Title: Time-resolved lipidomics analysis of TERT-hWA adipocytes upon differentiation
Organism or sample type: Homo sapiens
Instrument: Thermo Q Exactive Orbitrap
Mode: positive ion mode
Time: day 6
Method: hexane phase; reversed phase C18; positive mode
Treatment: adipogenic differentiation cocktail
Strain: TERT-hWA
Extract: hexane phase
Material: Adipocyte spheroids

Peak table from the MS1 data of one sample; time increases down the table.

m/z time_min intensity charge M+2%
478.3534 5.68 8.7e4 - -
468.8157 5.68 6.7e4 - -
371.1015 5.68 4.4e4 - -
370.3687 5.68 3.6e4 - -
505.3914 5.68 3.5e4 - -
702.5370 5.68 3.0e4 - -
546.3430 5.72 1.4e5 - -
436.4003 5.72 1.3e5 - -
583.2958 5.72 4.4e4 - -
646.4609 5.72 3.1e4 - -
294.2643 5.72 2.9e4 - -
301.2377 5.77 1.6e5 - -
851.5934 5.77 1.3e5 - -
434.3243 5.77 1.1e5 - -
441.3359 5.77 9.5e4 - -
484.8013 5.77 6.2e4 - -
373.1398 5.77 4.6e4 - -
272.9446 5.77 4.5e4 - -
356.3530 5.77 4.4e4 - -
698.7923 5.77 4.2e4 - -
496.8271 5.77 3.1e4 - -
371.2966 5.81 2.0e5 - -
550.3901 5.81 1.7e5 - -
811.6069 5.81 9.2e4 - -
266.1966 5.81 4.7e4 - -
331.3209 5.81 3.7e4 - -
472.4886 5.81 3.6e4 - -
375.8445 5.81 3.4e4 - -
298.3107 5.86 3.8e4 - -
393.3771 5.86 3.7e4 - -
479.3368 5.86 3.4e4 - -
478.1787 5.90 2.3e5 1 24
567.3219 5.90 1.5e5 1 -
1131.6185 5.90 5.6e4 1 -
258.2068 5.90 3.2e4 - -
484.3795 5.95 1.3e5 - -
513.4167 5.95 8.1e4 - -
376.3787 5.95 3.0e4 - -
506.2103 5.95 2.9e4 - -
330.3006 5.99 3.4e4 - -
278.8936 5.99 3.2e4 - -
538.1456 6.04 1.7e5 1 27
427.2828 6.04 8.1e4 - -
478.4106 6.04 7.8e4 - -
483.2913 6.04 4.3e4 - -
376.3423 6.04 4.1e4 - -
392.7958 6.04 3.1e4 - -
518.3765 6.08 9.3e4 1 -
955.5701 6.08 8.5e4 - -
269.0747 6.08 3.6e4 - -
557.4454 6.08 2.9e4 - -
274.1650 6.08 2.7e4 - -
414.3122 6.08 2.6e4 - -
519.3607 6.13 1.8e5 1 -
532.3924 6.13 1.0e5 1 -
587.3726 6.13 7.2e4 - -
404.8211 6.13 2.6e4 - -
497.2589 6.17 2.4e5 1 -
546.4079 6.17 1.3e5 1 -
490.3456 6.17 1.1e5 1 -
522.3119 6.17 1.0e5 - -
364.3577 6.17 8.8e4 - -
730.2460 6.17 8.6e4 1 -
538.8004 6.17 5.8e4 - -
276.2172 6.17 3.6e4 - -
318.2281 6.17 3.6e4 - -
536.4526 6.17 3.5e4 - -
267.1588 6.17 3.2e4 - -
269.1365 6.17 3.2e4 - -
504.3997 6.17 3.1e4 - -
340.9311 6.17 3.0e4 - -
434.3847 6.17 2.6e4 - -
962.6356 6.21 1.6e5 1 -
967.5920 6.21 1.1e5 1 -
990.6679 6.21 7.3e4 1 -
280.2123 6.21 5.3e4 - -
444.2878 6.21 4.3e4 - -
362.8535 6.26 2.9e4 - -
310.9133 6.26 2.6e4 - -
831.5757 6.30 6.2e4 1 -
482.3249 6.30 5.2e4 - -
554.7858 6.30 2.9e4 - -
429.8442 6.30 2.7e4 - -
368.4255 6.35 1.9e5 1 -
521.2698 6.35 8.3e4 - -
622.3899 6.35 6.6e4 - -
687.4814 6.35 6.4e4 - -
572.8479 6.35 5.9e4 - -
682.5259 6.35 4.8e4 - -
710.5576 6.35 4.1e4 - -
317.8860 6.35 3.9e4 - -
640.5366 6.35 2.9e4 - -
661.4660 6.39 9.4e4 1 -
656.5105 6.39 7.2e4 - -
578.4218 6.39 6.3e4 - -
684.5405 6.39 4.9e4 - -
838.8394 6.39 3.0e4 - -
407.3344 6.39 2.7e4 - -
295.2121 6.39 2.3e4 - -
324.3265 6.48 1.9e5 - -
345.3368 6.48 4.7e4 - -
596.5107 6.48 4.5e4 - -
336.2383 6.48 2.5e4 - -
443.3045 6.52 8.1e4 - -
271.0331 6.52 6.8e4 - -
399.3475 6.52 5.0e4 - -
334.2228 6.52 3.7e4 - -
620.7766 6.52 3.2e4 - -
375.0668 6.52 2.7e4 - -
576.4186 6.57 2.2e5 - -
369.2429 6.57 2.2e5 - -
504.8600 6.57 8.4e4 - -
300.2172 6.57 5.7e4 - -
346.2228 6.57 4.0e4 - -
293.1736 6.57 3.9e4 - -
370.1293 6.57 3.4e4 - -
421.8891 6.57 3.2e4 - -
708.8207 6.57 3.1e4 - -
460.7835 6.57 2.7e4 - -
381.2793 6.61 2.3e5 - -
453.2995 6.61 4.2e4 - -
486.7979 6.61 3.3e4 - -
587.3715 6.61 3.1e4 - -
439.8722 6.61 3.0e4 - -
742.7629 6.61 3.0e4 - -
514.8765 6.61 2.9e4 - -
606.4166 6.66 1.8e5 - -
589.3898 6.66 1.7e5 - -
442.3898 6.66 1.2e5 - -
397.3317 6.66 9.9e4 - -
552.4839 6.66 5.1e4 - -
476.3736 6.66 4.7e4 - -
431.3168 6.66 4.4e4 - -
740.7658 6.66 3.2e4 - -
752.7917 6.66 3.0e4 - -
302.2329 6.66 2.8e4 - -
404.3317 6.70 1.4e5 - -
405.3351 6.70 7.2e4 - -
422.3429 6.70 6.3e4 - -
327.3455 6.70 3.1e4 - -
436.8710 6.75 1.1e5 - -
282.2281 6.75 3.3e4 - -
390.3588 6.75 3.3e4 - -
508.4578 6.79 7.8e4 - -
356.3529 6.79 2.7e4 - -
274.1651 6.79 2.7e4 - -
493.3508 6.83 1.3e5 1 -
517.3322 6.88 1.6e5 - -
373.0698 6.88 3.2e4 - -
316.2487 6.88 2.9e4 - -
509.3255 6.92 5.3e4 - -
371.1015 6.92 4.7e4 - -
260.1496 6.92 2.5e4 - -
869.3741 6.97 2.0e5 - -
516.4269 6.97 1.9e5 1 -
488.3954 6.97 1.9e5 1 -
464.4316 6.97 9.3e4 - -
295.2119 6.97 3.5e4 - -
458.4209 6.97 3.4e4 - -
483.2889 6.97 3.1e4 - -
258.1704 6.97 2.9e4 - -
304.2124 6.97 2.8e4 - -
580.2289 7.01 1.5e5 1 32
326.3421 7.01 1.3e5 - -
377.3270 7.01 3.3e4 - -
352.2486 7.01 3.1e4 - -
612.1643 7.06 1.8e5 1 41
479.3537 7.06 1.2e5 - -
524.4113 7.06 8.4e4 - -
288.2173 7.06 4.3e4 - -
368.8831 7.10 1.6e5 - -
445.3320 7.10 1.3e5 1 -
490.3896 7.10 1.3e5 1 -
467.3142 7.10 9.0e4 - -
804.2645 7.10 6.0e4 - -
759.5030 7.10 3.8e4 - -
429.2615 7.10 3.4e4 - -
687.4155 7.14 1.6e5 - -
426.8422 7.14 1.1e5 - -
587.3740 7.14 8.4e4 - -
1187.6815 7.14 6.9e4 - -
251.1279 7.14 3.2e4 - -
1159.6865 7.19 1.3e5 1 -
420.4055 7.19 1.3e5 - -
1138.7566 7.19 1.1e5 1 -
290.2846 7.19 4.3e4 - -
462.1470 7.19 3.6e4 - -
429.8441 7.19 3.3e4 - -
439.3579 7.19 3.2e4 - -
426.3949 7.19 2.9e4 - -
1143.7118 7.23 7.4e4 - -
564.3672 7.23 7.1e4 - -
901.6530 7.23 6.3e4 1 -
448.4004 7.23 5.7e4 - -
291.8719 7.23 3.5e4 - -
280.1753 7.23 3.1e4 - -
271.2270 7.23 3.1e4 - -
508.8571 7.23 3.0e4 - -
766.7790 7.23 2.7e4 - -
439.8726 7.23 2.5e4 - -
